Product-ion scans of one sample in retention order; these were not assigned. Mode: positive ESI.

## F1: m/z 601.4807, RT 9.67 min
Mz = 99.0433 rel = 6;
Mz = 261.1456 rel = 100;
Mz = 262.1517 rel = 25;
Mz = 275.1618 rel = 9;
Mz = 289.1779 rel = 4;
Mz = 319.1856 rel = 5;
Mz = 343.2265 rel = 15;
Mz = 345.1989 rel = 5;
Mz = 345.2335 rel = 5;
Mz = 347.2182 rel = 21;
Mz = 348.2260 rel = 5;
Mz = 599.4731 rel = 6;
Mz = 599.5378 rel = 5;
Mz = 601.4780 rel = 45

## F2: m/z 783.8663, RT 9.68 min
Mz = 175.1329 rel = 12;
Mz = 203.1310 rel = 11;
Mz = 255.2323 rel = 35;
Mz = 256.2387 rel = 12;
Mz = 331.2099 rel = 13;
Mz = 438.2908 rel = 15;
Mz = 447.2866 rel = 11;
Mz = 467.3022 rel = 15;
Mz = 497.3265 rel = 17;
Mz = 525.3519 rel = 11;
Mz = 554.8928 rel = 11;
Mz = 737.4919 rel = 15;
Mz = 781.5793 rel = 16;
Mz = 783.8687 rel = 100

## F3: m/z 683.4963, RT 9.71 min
Mz = 117.0902 rel = 67;
Mz = 175.1331 rel = 56;
Mz = 233.1746 rel = 71;
Mz = 345.1997 rel = 56;
Mz = 380.2426 rel = 58;
Mz = 389.2489 rel = 69;
Mz = 431.2784 rel = 50;
Mz = 438.2888 rel = 52;
Mz = 447.2931 rel = 100;
Mz = 467.3079 rel = 40;
Mz = 505.3341 rel = 57;
Mz = 563.3760 rel = 89;
Mz = 621.4149 rel = 61;
Mz = 679.4590 rel = 59

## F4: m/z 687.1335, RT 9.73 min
Mz = 117.0908 rel = 11;
Mz = 313.1965 rel = 7;
Mz = 389.2493 rel = 9;
Mz = 403.2456 rel = 11;
Mz = 409.2681 rel = 10;
Mz = 431.2795 rel = 16;
Mz = 447.2932 rel = 19;
Mz = 467.8102 rel = 7;
Mz = 496.3291 rel = 9;
Mz = 505.3322 rel = 11;
Mz = 621.4198 rel = 12;
Mz = 679.4619 rel = 12;
Mz = 683.5338 rel = 8;
Mz = 687.1349 rel = 100

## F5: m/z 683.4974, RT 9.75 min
Mz = 117.0910 rel = 52;
Mz = 175.1339 rel = 55;
Mz = 313.1975 rel = 36;
Mz = 380.2477 rel = 55;
Mz = 389.2519 rel = 54;
Mz = 409.2660 rel = 43;
Mz = 431.2763 rel = 38;
Mz = 438.2884 rel = 49;
Mz = 447.2914 rel = 100;
Mz = 496.3271 rel = 34;
Mz = 505.3342 rel = 69;
Mz = 563.3775 rel = 58;
Mz = 621.4189 rel = 65;
Mz = 679.4576 rel = 48

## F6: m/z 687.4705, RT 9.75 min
Mz = 380.2445 rel = 13;
Mz = 389.2494 rel = 16;
Mz = 409.2668 rel = 15;
Mz = 431.2784 rel = 31;
Mz = 432.2828 rel = 14;
Mz = 447.2935 rel = 20;
Mz = 467.3118 rel = 13;
Mz = 467.8058 rel = 12;
Mz = 496.3313 rel = 12;
Mz = 505.3338 rel = 18;
Mz = 621.4189 rel = 16;
Mz = 679.4573 rel = 15;
Mz = 685.5353 rel = 19;
Mz = 687.4675 rel = 100

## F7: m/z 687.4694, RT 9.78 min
Mz = 380.2453 rel = 13;
Mz = 389.2509 rel = 15;
Mz = 431.2771 rel = 24;
Mz = 438.2853 rel = 17;
Mz = 447.2917 rel = 20;
Mz = 467.3069 rel = 19;
Mz = 496.3307 rel = 17;
Mz = 505.3361 rel = 21;
Mz = 554.8801 rel = 12;
Mz = 563.3726 rel = 14;
Mz = 621.4163 rel = 16;
Mz = 679.4570 rel = 26;
Mz = 685.5380 rel = 13;
Mz = 687.4698 rel = 100

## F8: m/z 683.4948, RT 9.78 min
Mz = 117.0905 rel = 45;
Mz = 331.2097 rel = 36;
Mz = 380.2430 rel = 39;
Mz = 389.2526 rel = 69;
Mz = 409.2670 rel = 47;
Mz = 438.2896 rel = 30;
Mz = 447.2960 rel = 100;
Mz = 467.3086 rel = 45;
Mz = 505.3338 rel = 81;
Mz = 525.8506 rel = 29;
Mz = 563.3755 rel = 49;
Mz = 621.4164 rel = 85;
Mz = 679.4615 rel = 42;
Mz = 680.4624 rel = 38

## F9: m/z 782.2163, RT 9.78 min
Mz = 175.1335 rel = 54;
Mz = 233.1764 rel = 93;
Mz = 255.2296 rel = 78;
Mz = 313.1940 rel = 80;
Mz = 389.2511 rel = 84;
Mz = 409.2634 rel = 100;
Mz = 447.2922 rel = 64;
Mz = 467.3085 rel = 61;
Mz = 467.8099 rel = 64;
Mz = 505.3300 rel = 70;
Mz = 525.3447 rel = 65;
Mz = 621.4129 rel = 76;
Mz = 737.4999 rel = 59;
Mz = 738.5097 rel = 60

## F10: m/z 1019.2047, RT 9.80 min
Mz = 233.1765 rel = 12;
Mz = 389.2526 rel = 14;
Mz = 447.2935 rel = 8;
Mz = 505.3335 rel = 9;
Mz = 563.3774 rel = 12;
Mz = 621.4170 rel = 15;
Mz = 622.4204 rel = 8;
Mz = 679.4583 rel = 12;
Mz = 737.4982 rel = 13;
Mz = 795.5378 rel = 14;
Mz = 853.5887 rel = 8;
Mz = 912.6364 rel = 8;
Mz = 1017.6760 rel = 21;
Mz = 1019.2092 rel = 100

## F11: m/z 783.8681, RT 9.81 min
Mz = 117.0912 rel = 9;
Mz = 175.1354 rel = 9;
Mz = 389.2468 rel = 14;
Mz = 438.2917 rel = 12;
Mz = 447.2931 rel = 14;
Mz = 467.3064 rel = 9;
Mz = 467.8073 rel = 9;
Mz = 496.3286 rel = 9;
Mz = 496.8275 rel = 12;
Mz = 505.3318 rel = 10;
Mz = 525.8524 rel = 12;
Mz = 563.3762 rel = 10;
Mz = 781.5906 rel = 9;
Mz = 783.8738 rel = 100

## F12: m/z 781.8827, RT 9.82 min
Mz = 117.0904 rel = 55;
Mz = 233.1745 rel = 72;
Mz = 389.2493 rel = 71;
Mz = 409.2668 rel = 65;
Mz = 438.2882 rel = 66;
Mz = 447.2900 rel = 100;
Mz = 467.3054 rel = 50;
Mz = 496.3271 rel = 87;
Mz = 505.3326 rel = 60;
Mz = 525.3516 rel = 72;
Mz = 563.3770 rel = 79;
Mz = 679.4539 rel = 55;
Mz = 737.4992 rel = 62;
Mz = 779.5770 rel = 48

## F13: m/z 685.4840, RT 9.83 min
Mz = 117.0896 rel = 51;
Mz = 233.1743 rel = 49;
Mz = 313.1973 rel = 55;
Mz = 380.2452 rel = 60;
Mz = 389.2485 rel = 69;
Mz = 409.2671 rel = 55;
Mz = 431.2799 rel = 73;
Mz = 438.2880 rel = 67;
Mz = 447.2952 rel = 85;
Mz = 467.3061 rel = 100;
Mz = 496.3291 rel = 70;
Mz = 563.3786 rel = 77;
Mz = 621.4188 rel = 65;
Mz = 679.4579 rel = 57

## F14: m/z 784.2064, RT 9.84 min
Mz = 331.2083 rel = 17;
Mz = 389.2498 rel = 23;
Mz = 409.7663 rel = 16;
Mz = 438.2848 rel = 22;
Mz = 447.2954 rel = 26;
Mz = 467.3104 rel = 20;
Mz = 496.3257 rel = 17;
Mz = 525.3516 rel = 18;
Mz = 554.3687 rel = 16;
Mz = 554.8740 rel = 16;
Mz = 679.4637 rel = 14;
Mz = 737.4957 rel = 17;
Mz = 781.5787 rel = 16;
Mz = 784.2088 rel = 100

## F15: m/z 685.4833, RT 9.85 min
Mz = 117.0913 rel = 49;
Mz = 175.1327 rel = 61;
Mz = 380.2420 rel = 55;
Mz = 385.2392 rel = 62;
Mz = 389.2516 rel = 90;
Mz = 409.2684 rel = 77;
Mz = 409.7696 rel = 47;
Mz = 431.2749 rel = 87;
Mz = 438.2878 rel = 48;
Mz = 447.2916 rel = 100;
Mz = 505.3362 rel = 62;
Mz = 525.8519 rel = 43;
Mz = 621.4174 rel = 55;
Mz = 679.4619 rel = 70

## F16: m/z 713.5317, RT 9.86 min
Mz = 183.1006 rel = 3;
Mz = 375.2138 rel = 3;
Mz = 401.2309 rel = 100;
Mz = 402.2334 rel = 23;
Mz = 403.2406 rel = 4;
Mz = 429.2614 rel = 4;
Mz = 431.2768 rel = 3;
Mz = 687.1310 rel = 3;
Mz = 687.4554 rel = 3;
Mz = 711.5233 rel = 5;
Mz = 713.5326 rel = 55

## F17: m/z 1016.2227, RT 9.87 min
Mz = 87.0417 rel = 64;
Mz = 175.1318 rel = 71;
Mz = 233.1747 rel = 88;
Mz = 261.1768 rel = 70;
Mz = 389.2516 rel = 62;
Mz = 563.3731 rel = 80;
Mz = 621.4235 rel = 79;
Mz = 679.4645 rel = 92;
Mz = 680.4677 rel = 78;
Mz = 737.5085 rel = 75;
Mz = 795.5510 rel = 67;
Mz = 911.6166 rel = 100;
Mz = 1013.7290 rel = 71;
Mz = 1014.7206 rel = 71

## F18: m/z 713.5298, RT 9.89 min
Mz = 215.1405 rel = 9;
Mz = 377.2242 rel = 12;
Mz = 399.2138 rel = 11;
Mz = 401.2297 rel = 100;
Mz = 402.2305 rel = 31;
Mz = 403.2397 rel = 14;
Mz = 404.2529 rel = 8;
Mz = 429.2585 rel = 19;
Mz = 431.2744 rel = 32;
Mz = 433.2886 rel = 9;
Mz = 687.1309 rel = 9;
Mz = 687.7991 rel = 10;
Mz = 711.5461 rel = 18;
Mz = 713.5319 rel = 80

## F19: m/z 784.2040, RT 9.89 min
Mz = 380.2495 rel = 14;
Mz = 389.2555 rel = 14;
Mz = 438.7875 rel = 15;
Mz = 447.2918 rel = 18;
Mz = 496.3262 rel = 17;
Mz = 496.8311 rel = 14;
Mz = 505.3313 rel = 20;
Mz = 525.3497 rel = 17;
Mz = 554.3687 rel = 14;
Mz = 621.4207 rel = 20;
Mz = 679.4560 rel = 22;
Mz = 737.5126 rel = 14;
Mz = 781.5925 rel = 18;
Mz = 784.2059 rel = 100

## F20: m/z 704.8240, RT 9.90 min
Mz = 87.0430 rel = 50;
Mz = 115.0731 rel = 38;
Mz = 175.1326 rel = 42;
Mz = 361.2003 rel = 49;
Mz = 361.2352 rel = 70;
Mz = 378.2336 rel = 38;
Mz = 389.2480 rel = 52;
Mz = 438.2945 rel = 38;
Mz = 447.2836 rel = 56;
Mz = 487.3220 rel = 38;
Mz = 505.3398 rel = 46;
Mz = 679.4592 rel = 37;
Mz = 701.5495 rel = 78;
Mz = 702.5377 rel = 100

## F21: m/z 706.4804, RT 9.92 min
Mz = 175.1315 rel = 7;
Mz = 233.1743 rel = 7;
Mz = 313.1999 rel = 6;
Mz = 380.2457 rel = 7;
Mz = 389.2482 rel = 9;
Mz = 409.2661 rel = 7;
Mz = 438.2846 rel = 7;
Mz = 447.2895 rel = 9;
Mz = 467.3068 rel = 7;
Mz = 525.8506 rel = 7;
Mz = 621.4204 rel = 6;
Mz = 680.4618 rel = 8;
Mz = 704.5327 rel = 8;
Mz = 706.4825 rel = 100

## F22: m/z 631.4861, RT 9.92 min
Mz = 209.0792 rel = 37;
Mz = 281.2552 rel = 6;
Mz = 317.1738 rel = 6;
Mz = 317.8799 rel = 7;
Mz = 319.1913 rel = 10;
Mz = 345.2448 rel = 6;
Mz = 346.2423 rel = 6;
Mz = 347.2186 rel = 100;
Mz = 348.1793 rel = 8;
Mz = 348.2207 rel = 32;
Mz = 349.2256 rel = 9;
Mz = 628.0819 rel = 5;
Mz = 629.0923 rel = 5;
Mz = 631.4767 rel = 23

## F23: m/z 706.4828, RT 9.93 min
Mz = 291.2205 rel = 6;
Mz = 389.2505 rel = 8;
Mz = 409.2661 rel = 6;
Mz = 409.7734 rel = 9;
Mz = 411.3629 rel = 5;
Mz = 438.2920 rel = 9;
Mz = 467.3094 rel = 11;
Mz = 496.3285 rel = 7;
Mz = 505.3396 rel = 8;
Mz = 554.3788 rel = 5;
Mz = 563.3745 rel = 9;
Mz = 621.4240 rel = 5;
Mz = 703.5332 rel = 8;
Mz = 706.4835 rel = 100

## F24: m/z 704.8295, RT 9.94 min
Mz = 117.0901 rel = 100;
Mz = 175.1323 rel = 71;
Mz = 233.1748 rel = 72;
Mz = 389.2348 rel = 73;
Mz = 409.2635 rel = 91;
Mz = 438.2945 rel = 82;
Mz = 439.2925 rel = 73;
Mz = 447.2897 rel = 70;
Mz = 467.3078 rel = 63;
Mz = 505.3386 rel = 71;
Mz = 563.3740 rel = 66;
Mz = 621.4171 rel = 59;
Mz = 679.4600 rel = 58;
Mz = 702.5392 rel = 54

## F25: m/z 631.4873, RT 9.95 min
Mz = 103.9687 rel = 7;
Mz = 107.0822 rel = 7;
Mz = 158.9678 rel = 6;
Mz = 209.0782 rel = 10;
Mz = 307.2018 rel = 6;
Mz = 317.2123 rel = 8;
Mz = 319.1925 rel = 11;
Mz = 331.3370 rel = 7;
Mz = 345.2463 rel = 10;
Mz = 347.2191 rel = 100;
Mz = 348.2241 rel = 21;
Mz = 458.3007 rel = 7;
Mz = 628.4391 rel = 7;
Mz = 631.4858 rel = 15

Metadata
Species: Homo sapiens
Mass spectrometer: maXis
Study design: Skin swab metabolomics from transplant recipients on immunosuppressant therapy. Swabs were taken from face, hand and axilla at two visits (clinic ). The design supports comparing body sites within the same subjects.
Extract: methanol 100%
Time: lab visit
Treatment: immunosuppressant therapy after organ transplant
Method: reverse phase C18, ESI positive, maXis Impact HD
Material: hand skin swab
Side: Right
Clinical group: transplant recipients, chronic illness
Data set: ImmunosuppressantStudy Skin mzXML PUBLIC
